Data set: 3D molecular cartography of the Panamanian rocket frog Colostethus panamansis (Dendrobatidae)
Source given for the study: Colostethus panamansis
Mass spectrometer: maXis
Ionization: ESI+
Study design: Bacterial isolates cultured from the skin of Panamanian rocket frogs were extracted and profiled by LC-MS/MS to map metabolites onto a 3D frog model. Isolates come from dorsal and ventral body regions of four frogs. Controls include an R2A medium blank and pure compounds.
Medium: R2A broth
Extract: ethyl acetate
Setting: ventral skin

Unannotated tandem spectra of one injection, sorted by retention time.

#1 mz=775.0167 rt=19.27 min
117.089 9
133.085 35
135.114 5
144.076 14
166.091 16
177.111 22
184.076 6
188.105 13
210.117 11
221.139 7
254.145 8
283.174 11
336.757 6
341.332 5
377.216 8
421.240 7
596.512 7
596.540 6
772.021 19
772.526 19
773.029 12
775.007 100

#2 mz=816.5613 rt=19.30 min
102.065 17
131.070 16
133.086 100
134.091 12
155.098 13
166.091 35
175.096 15
177.111 74
178.115 15
188.104 27
210.115 24
221.140 47
243.150 14
265.165 23
283.171 22
341.343 29
377.216 12
808.035 16
813.572 19
814.080 21
814.589 17
816.555 44

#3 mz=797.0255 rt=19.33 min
133.087 42
144.078 5
166.091 13
177.113 18
188.103 8
210.117 10
221.140 10
232.133 6
254.140 9
276.155 6
283.174 9
289.156 7
333.199 7
336.262 6
341.337 8
377.208 8
786.518 6
794.039 17
794.542 20
795.050 16
795.343 14
797.018 100

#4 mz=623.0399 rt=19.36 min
269.938 6
289.943 9
329.962 6
331.954 9
333.952 6
351.962 6
353.953 8
373.963 5
393.968 22
395.968 6
413.982 13
415.969 12
416.963 5
455.987 22
457.983 6
475.995 22
477.991 45
540.008 97
541.008 8
558.014 30
559.016 5
623.032 100

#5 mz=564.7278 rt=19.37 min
133.087 82
144.075 22
146.090 11
155.099 14
177.112 100
188.103 12
210.118 28
221.136 17
265.161 12
282.280 31
299.299 11
310.310 30
311.311 13
327.340 15
333.190 31
369.354 28
375.198 13
377.214 20
378.222 12
421.245 20
441.328 13
481.260 11

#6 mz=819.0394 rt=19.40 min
102.069 5
133.085 18
166.088 12
175.131 7
177.115 8
210.117 21
232.130 7
237.108 8
254.138 7
265.106 11
333.187 5
336.256 6
341.339 6
380.781 5
386.375 5
419.217 5
421.243 10
463.252 6
816.043 14
816.554 29
817.056 11
819.031 100

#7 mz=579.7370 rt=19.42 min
131.072 10
133.085 100
155.099 10
166.089 25
177.111 87
188.101 63
210.115 18
221.138 33
232.129 12
239.144 15
262.248 10
283.176 23
327.199 15
333.186 25
377.214 23
378.226 10
419.230 16
457.317 11
463.249 13
513.374 14
569.304 12
577.395 14

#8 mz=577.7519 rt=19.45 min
102.068 16
111.118 7
133.086 100
144.076 25
166.090 22
175.095 9
177.112 73
188.103 24
210.115 14
221.138 19
239.149 12
265.171 8
277.222 7
283.179 17
337.106 8
349.183 13
365.131 11
377.216 11
421.245 11
485.343 9
513.377 11
525.291 9

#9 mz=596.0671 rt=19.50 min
117.091 9
124.080 14
131.066 10
133.086 100
144.079 15
155.096 11
166.089 34
177.112 54
188.102 16
199.091 11
210.115 33
221.140 19
232.126 13
265.165 11
283.172 13
289.165 10
333.188 19
377.208 16
419.219 13
421.236 16
435.217 9
463.252 11

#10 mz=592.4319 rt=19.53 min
111.118 10
117.091 16
133.084 80
144.075 17
166.091 27
177.112 100
188.102 25
210.116 14
221.138 37
276.160 16
283.177 15
310.308 15
327.340 10
333.190 36
337.105 20
349.187 13
375.201 16
377.210 20
421.247 11
422.238 11
471.334 10
569.318 13

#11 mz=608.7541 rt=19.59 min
117.091 15
131.071 12
133.087 95
144.075 36
166.089 28
177.112 100
188.102 35
199.096 12
199.125 23
210.116 17
221.135 43
232.129 25
239.150 12
265.168 11
283.175 24
333.193 22
377.216 56
419.230 17
421.239 37
457.305 10
465.263 12
485.347 13

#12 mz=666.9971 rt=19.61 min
102.099 13
115.113 49
117.091 47
173.152 90
175.136 16
185.131 21
231.195 100
233.174 20
287.146 14
289.233 15
311.294 23
337.107 30
347.275 13
351.222 13
365.133 29
366.136 18
371.242 16
475.265 13
601.438 18
612.389 16
622.033 19
627.068 16

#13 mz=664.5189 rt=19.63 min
101.059 10
102.067 9
115.114 19
117.091 21
159.134 11
173.154 100
174.154 14
175.132 15
185.133 11
231.194 39
233.173 22
243.176 16
289.235 11
291.215 10
319.220 15
323.143 10
329.248 15
337.101 12
349.253 13
365.133 30
429.280 10
607.384 14

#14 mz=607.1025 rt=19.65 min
102.068 9
124.088 10
133.086 100
144.076 26
166.090 24
173.094 8
177.113 53
188.103 30
199.125 13
210.119 23
221.139 18
232.131 15
283.173 18
333.189 10
337.103 17
377.219 24
385.379 9
393.212 8
419.221 10
421.243 9
422.249 9
441.319 10

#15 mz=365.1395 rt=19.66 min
97.066 6
147.115 7
149.108 8
158.022 5
163.038 5
172.168 7
235.099 5
243.097 9
263.165 6
277.183 7
288.000 7
306.130 6
320.319 6
323.185 5
362.285 6
363.170 6
363.252 13
363.341 5
365.136 100

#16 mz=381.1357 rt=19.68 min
124.042 6
126.086 12
150.132 7
166.089 6
179.064 9
180.106 9
193.083 7
195.125 7
206.120 8
225.164 19
234.112 29
236.129 12
263.136 7
265.147 6
265.170 14
279.172 7
291.170 51
292.169 10
293.183 13
336.225 58
337.236 14
381.131 100

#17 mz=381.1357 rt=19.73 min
126.092 22
149.056 9
150.050 5
178.085 12
179.074 8
180.101 19
225.157 8
234.113 32
235.119 6
236.128 10
237.128 10
251.131 6
291.173 33
292.171 10
293.189 11
295.205 8
308.238 6
322.212 10
336.230 74
337.225 8
365.208 6
381.133 100

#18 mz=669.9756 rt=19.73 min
102.102 2
115.112 6
117.090 6
173.154 28
174.158 4
185.135 3
214.154 6
231.192 10
243.184 3
253.101 3
301.217 3
369.258 7
371.237 3
389.251 3
427.297 3
545.375 4
601.422 3
621.423 3
666.441 2
667.493 2
668.114 3
669.969 100

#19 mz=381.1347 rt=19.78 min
109.100 10
112.077 11
113.060 11
126.094 9
168.064 8
178.087 11
180.104 21
217.142 7
222.145 8
225.159 24
234.111 13
234.145 8
236.129 10
244.142 9
279.167 21
291.172 63
292.167 12
323.216 8
336.229 100
337.222 12
343.214 8
381.131 80

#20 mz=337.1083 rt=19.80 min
97.066 57
100.078 79
101.117 77
107.072 59
109.097 100
121.063 68
121.101 53
150.062 78
150.141 65
163.120 90
169.108 66
171.086 60
192.182 69
198.855 58
199.191 72
200.093 65
219.209 54
238.151 79
247.199 53
248.165 57
275.117 77
290.209 57

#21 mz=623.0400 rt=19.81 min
133.084 5
289.946 5
308.933 4
331.951 13
333.951 4
337.105 4
349.966 4
351.956 9
393.972 18
413.977 10
415.974 10
416.965 4
455.985 14
457.978 5
475.993 18
477.988 28
478.993 3
540.008 66
541.009 8
558.014 24
559.016 3
623.033 100

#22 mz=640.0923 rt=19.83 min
102.070 21
111.073 14
133.086 100
144.072 14
146.092 20
166.104 12
175.098 14
177.111 84
188.104 46
210.117 26
232.135 19
239.151 16
283.175 33
327.198 15
333.184 25
375.200 20
377.219 18
420.237 14
421.239 29
513.383 11
569.316 14
614.335 13

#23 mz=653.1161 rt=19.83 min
102.069 6
117.090 3
133.086 17
144.079 6
166.091 5
173.157 5
175.093 4
177.113 10
178.114 5
188.101 10
210.118 3
221.135 5
232.134 3
233.173 4
283.173 7
333.183 4
337.105 100
338.110 17
375.212 3
377.217 4
421.230 5
427.299 3

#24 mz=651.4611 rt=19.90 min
133.086 13
144.075 4
166.088 4
175.091 3
177.113 12
188.103 8
221.135 7
232.132 8
283.177 5
333.186 5
337.061 4
337.105 100
338.109 13
377.211 6
378.221 4
419.223 3
421.238 4
481.263 3
585.407 7
613.330 3
649.454 4
649.493 3

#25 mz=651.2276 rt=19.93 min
133.086 15
144.074 4
177.087 3
177.112 10
188.102 3
221.140 4
244.134 3
289.168 4
327.195 3
333.179 4
334.195 4
335.231 3
337.104 100
338.107 23
339.112 3
377.221 7
455.342 3
499.355 4
501.360 3
585.413 17
613.343 4
627.081 3

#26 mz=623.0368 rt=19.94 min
125.992 6
245.942 5
247.934 5
265.946 5
289.944 10
311.947 5
331.953 10
351.960 9
353.956 7
373.961 5
393.968 28
413.977 16
415.975 13
455.989 23
457.982 5
475.996 20
477.989 28
540.004 83
541.009 11
558.019 31
559.021 5
623.033 100

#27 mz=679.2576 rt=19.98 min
135.005 4
166.093 7
173.147 4
219.110 3
237.117 3
244.107 3
251.035 4
287.162 4
337.107 29
365.136 100
366.136 23
367.142 10
551.329 3
607.394 6
615.418 4
622.341 4
656.412 11
656.751 6
657.781 4
677.404 7
677.484 8
677.537 4

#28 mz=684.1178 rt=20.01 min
133.086 86
144.078 22
166.093 23
173.154 21
177.113 100
188.106 34
221.135 31
233.174 30
254.147 26
333.191 27
337.104 39
338.110 23
360.026 22
365.133 43
366.139 30
419.233 22
421.239 31
464.250 21
615.441 21
617.438 27
682.273 28
682.425 24

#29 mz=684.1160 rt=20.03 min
115.076 23
117.092 37
123.042 38
133.085 100
134.093 38
144.078 44
166.091 92
175.098 36
177.111 85
188.103 60
210.114 55
243.121 40
254.142 26
283.179 33
333.189 53
336.769 36
365.135 30
366.136 24
377.216 28
421.239 34
615.421 42
681.266 55

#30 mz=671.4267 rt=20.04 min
144.076 15
161.119 11
166.089 17
177.112 45
188.105 21
206.780 10
211.117 9
221.138 28
232.128 15
243.120 9
254.138 10
283.171 19
333.192 10
337.100 14
377.212 37
421.246 12
471.331 9
603.513 9
612.398 9
613.342 10
669.469 39
671.425 100

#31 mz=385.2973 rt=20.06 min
131.011 12
159.123 6
171.097 9
174.133 7
175.143 7
181.103 6
188.004 6
203.123 6
204.981 6
213.119 6
226.164 7
235.126 6
263.166 7
304.307 6
305.044 6
308.164 7
311.052 7
320.282 10
338.230 6
383.131 7
383.275 10
385.294 100

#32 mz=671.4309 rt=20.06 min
133.085 21
144.079 5
166.091 9
177.107 13
188.100 14
221.143 6
232.131 8
235.799 8
283.180 5
295.154 6
309.191 6
333.187 7
373.245 5
377.206 8
378.214 7
419.222 7
421.242 14
602.503 7
613.327 5
669.456 17
669.574 7
671.422 100

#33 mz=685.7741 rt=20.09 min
117.090 6
133.085 13
144.076 8
173.156 8
177.111 8
188.104 13
199.094 7
210.121 9
216.922 9
221.143 8
226.954 6
232.132 6
283.175 6
311.295 7
333.186 6
336.756 6
377.209 7
421.249 7
499.360 7
641.732 5
683.493 5
685.765 100

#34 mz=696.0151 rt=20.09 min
115.113 23
135.099 22
144.074 34
173.152 100
177.111 21
214.156 35
216.920 38
221.140 44
226.951 68
233.175 23
272.201 29
289.235 19
311.218 26
347.277 24
369.253 28
371.239 26
429.291 19
670.747 43
671.081 57
671.421 28
694.435 19
696.008 24

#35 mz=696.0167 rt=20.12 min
115.110 25
133.086 29
144.077 47
166.091 25
173.153 100
177.113 27
214.148 27
216.923 75
218.920 25
226.954 52
231.197 56
232.130 25
233.177 26
251.026 21
347.284 34
352.894 23
420.887 21
503.363 25
670.748 36
671.081 80
671.421 22
693.420 23

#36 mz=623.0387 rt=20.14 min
158.965 14
216.923 12
218.918 9
226.950 25
248.980 8
289.944 10
290.934 10
291.941 8
331.960 9
351.954 7
393.971 33
395.972 8
415.970 14
455.991 19
457.989 7
475.990 24
477.993 27
478.987 13
540.005 100
541.012 12
558.020 24
623.035 82

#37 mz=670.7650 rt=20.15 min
133.087 69
164.995 38
166.088 68
188.101 92
192.097 35
210.117 100
216.921 63
218.917 43
226.947 61
268.949 30
276.151 29
331.171 49
333.128 32
333.207 48
342.220 29
400.833 31
602.505 56
603.503 29
613.333 30
666.887 36
668.136 32
668.469 32

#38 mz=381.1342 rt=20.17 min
112.075 7
126.089 7
132.080 4
157.134 8
159.127 4
177.015 5
178.086 6
178.122 5
180.100 4
206.113 7
226.166 4
234.110 16
235.132 4
238.746 4
279.172 4
280.136 5
291.174 15
292.178 14
334.213 7
336.228 14
379.114 4
381.129 100

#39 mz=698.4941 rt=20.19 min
115.111 1
133.088 1
158.965 1
166.088 1
173.153 2
174.151 1
177.113 1
188.098 1
210.115 1
214.154 2
218.913 1
226.951 2
231.195 1
369.260 1
371.242 1
427.309 1
429.282 1
543.381 1
695.496 1
696.507 1
698.486 100

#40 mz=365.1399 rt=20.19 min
121.061 7
158.962 16
163.078 9
187.108 6
193.078 5
195.057 5
200.143 5
204.981 6
206.122 8
206.171 6
215.021 6
223.090 5
226.948 35
226.990 6
239.088 5
243.093 10
263.166 6
275.129 7
308.373 5
347.183 5
365.138 100

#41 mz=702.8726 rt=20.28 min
158.964 17
226.952 100
227.954 5
294.940 5
362.928 12
363.927 1
364.926 1
430.915 6
627.724 1
656.088 2
698.494 3
698.989 58
699.492 65
699.669 1
699.992 37
700.105 15
700.435 22
700.481 11
700.580 1
700.774 19
700.994 6
701.104 9

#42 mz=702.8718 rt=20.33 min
158.964 28
159.964 3
200.956 2
226.951 100
227.953 2
294.937 3
362.930 16
365.144 2
430.920 5
645.458 2
698.476 3
698.986 51
699.345 2
699.486 54
699.988 33
700.098 11
700.348 2
700.438 15
700.489 15
700.763 10
700.984 5
701.107 4

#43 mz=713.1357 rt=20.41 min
105.143 21
117.087 21
131.067 22
133.086 70
158.964 34
166.094 27
177.116 100
178.119 26
210.118 25
216.922 36
239.153 29
283.171 28
341.340 26
344.859 25
349.184 23
377.210 28
393.159 28
421.236 29
481.273 25
642.076 23
658.375 21
711.510 43

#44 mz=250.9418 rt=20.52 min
120.980 6
130.933 11
140.915 9
143.007 6
153.018 7
158.929 74
159.026 6
170.926 10
176.939 19
186.927 8
194.949 100
204.929 8
206.011 6
211.931 6
212.959 19
214.914 14
225.101 5
232.927 11
233.932 13
238.941 7
240.956 12
250.939 28

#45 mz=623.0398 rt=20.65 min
289.946 7
290.930 4
311.949 4
331.953 15
333.951 5
351.960 8
353.953 6
393.970 22
395.972 5
413.978 15
415.974 13
416.956 4
455.988 16
457.980 6
475.995 25
477.989 39
478.989 4
540.006 89
541.011 11
558.016 30
559.015 4
623.031 100

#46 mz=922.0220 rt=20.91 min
269.207 6
301.133 20
337.101 6
365.135 11
524.932 7
549.680 5
552.617 7
605.617 6
622.029 13
682.736 6
689.741 6
708.655 6
716.637 7
777.572 8
784.158 7
791.465 7
796.501 7
804.706 5
825.572 6
829.501 6
843.762 5
922.013 100

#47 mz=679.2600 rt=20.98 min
151.981 6
237.952 5
296.762 6
310.760 6
327.831 5
337.105 51
338.109 8
362.844 6
365.136 100
366.138 20
367.150 9
398.854 7
404.761 6
417.060 5
452.777 6
453.746 6
494.889 7
530.732 6
544.722 6
582.731 6
602.023 16
622.030 7
